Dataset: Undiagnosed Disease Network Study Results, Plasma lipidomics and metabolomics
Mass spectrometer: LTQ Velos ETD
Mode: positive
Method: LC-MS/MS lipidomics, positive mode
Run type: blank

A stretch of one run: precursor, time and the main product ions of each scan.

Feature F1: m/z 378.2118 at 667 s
big peaks, above 20% of base peak at m/z 360.3441 361.1577 97.0307 99.0299 112.9959 157.0671.
mid-size peaks, 5-20% at m/z 343.1304 111.0721 315.1805 195.1758 248.0515 318.2461 293.1028 115.0633 320.0395 332.2166 336.1973 303.1722 279.2623 153.1124 122.8902 159.0325 125.1027 140.9786 359.2480 236.9027 289.1758 126.9576 316.2458 223.2123 251.1495 131.0065 285.3564 231.0605 222.2210 333.1491.

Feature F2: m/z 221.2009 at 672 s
big peaks, above 20% of base peak at m/z 203.1561 175.2226 161.1895.
mid-size peaks, 5-20% at m/z 163.1480 193.0762 109.0801 111.1219 179.2035 125.1264 204.1181 133.1105 151.0390.
small peaks, below 5% at m/z 159.2062 162.1049 148.9763 164.1480 185.1301 145.1479 123.0249 189.1845 177.1146 112.9633.

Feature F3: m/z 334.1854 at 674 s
big peaks, above 20% of base peak at m/z 317.1833 316.3022 171.0640 101.0506 99.0667 113.0066 167.0425 169.0447 109.0483 97.0721 149.0142 115.0666 111.0460.
mid-size peaks, 5-20% at m/z 299.2453 141.0978 204.1382 155.0686 125.0740 257.1573 139.0846 95.0786 123.0550 274.1263 189.0206 267.2393 157.0501 131.0480 228.9439 271.2141 183.1393 134.9885 85.0547 153.1297 306.2672 165.0314 259.1589.

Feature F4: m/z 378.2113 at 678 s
big peaks, above 20% of base peak at m/z 360.2500 361.2681 99.0375 343.2217 115.0094 113.0551.
mid-size peaks, 5-20% at m/z 318.3083 141.1408 332.2674 101.0690 97.0517 315.1613 109.1162 123.0486 336.3435 111.0683 334.4031 142.0520 301.1496 144.9843 328.3390 86.0454 342.2121 325.0255 370.0267 160.1039 179.1890 243.2380 314.2804 125.1070 166.1937 95.1292 133.1656 306.3773 251.2919 265.3342.

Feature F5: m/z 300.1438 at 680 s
big peaks, above 20% of base peak at m/z 283.2833 282.1649.
mid-size peaks, 5-20% at m/z 240.0387 254.1891 168.1316.
small peaks, below 5% at m/z 200.2241 198.1269 211.9887 111.0226 137.1085 222.8625 270.2005 229.1543 205.9774 209.1363 113.1219 255.0679 87.0403 155.1757.

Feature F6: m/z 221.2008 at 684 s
big peaks, above 20% of base peak at m/z 203.1573 175.1494 179.1392 193.1887.
mid-size peaks, 5-20% at m/z 189.1396 112.9893 123.0559 148.9310 163.1170 125.1243 161.0769 133.0957 94.9751 109.0885 108.0630.
small peaks, below 5% at m/z 150.1028 176.1192 111.0272 121.1000 162.0818 131.1060 129.0742.

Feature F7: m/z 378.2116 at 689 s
big peaks, above 20% of base peak at m/z 99.0438 115.0753 123.0802 97.0647 360.1158 360.2196 101.0597 141.0912 360.2673 98.9269 124.0918 118.0608 318.0640 133.8326 224.8665 135.9306.

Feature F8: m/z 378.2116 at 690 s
big peaks, above 20% of base peak at m/z 360.2097 361.2086 113.0719 97.0621 342.2975 318.2085 123.0697 343.2401 157.1210.
mid-size peaks, 5-20% at m/z 293.1490 115.0472 141.0741 234.1098 195.2498 101.0966 315.2763 99.1357 142.0972 320.2280 332.3208 251.2797 248.1311 155.0813 294.2984 201.1602 107.0249 283.8764 191.1970 334.2767 125.0678 203.1173 196.1644 333.2329 85.0166 301.0638 206.0986.

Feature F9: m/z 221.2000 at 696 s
big peaks, above 20% of base peak at m/z 203.0666 175.1589.
mid-size peaks, 5-20% at m/z 193.2025 161.0935 163.1473 177.0004 151.0626 120.9756 147.0177 111.0831.
small peaks, below 5% at m/z 136.1320 178.1160 135.1368 125.0243 150.0525 123.0880 144.9574 159.1148 113.1266.

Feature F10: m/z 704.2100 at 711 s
big peaks, above 20% of base peak at m/z 669.1742 447.1606 431.1232 373.1307 445.0990 371.0741 429.2065 430.1445 355.0942 446.1608 357.0991 372.1559 223.1729 686.5986 685.7317.
mid-size peaks, 5-20% at m/z 297.1450 281.1338 225.0766 356.2392 299.2022 694.9460 521.2533 653.2607 619.3235 695.6948 298.1595 687.5666 503.3201 652.2487 224.1296 668.0584 643.7442 283.0290 646.5240 645.4608 569.0746.

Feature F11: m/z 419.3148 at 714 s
big peaks, above 20% of base peak at m/z 275.0811 127.0423 293.1808 85.0866.
mid-size peaks, 5-20% at m/z 141.0454 289.0983 113.1108 148.9794 261.1680 71.0909 401.1105 307.1479 279.2276 167.0625.
small peaks, below 5% at m/z 402.2801 99.1303 359.2575 345.1005 273.2875.

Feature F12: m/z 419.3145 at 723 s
big peaks, above 20% of base peak at m/z 275.0952 127.0540 293.1618 85.0892.
mid-size peaks, 5-20% at m/z 148.9561 141.0389 261.1503 289.1201 401.3120 113.0733 279.1151.
small peaks, below 5% at m/z 307.2108 99.1010 167.0997 383.3786 359.1818 400.3014 273.0112.
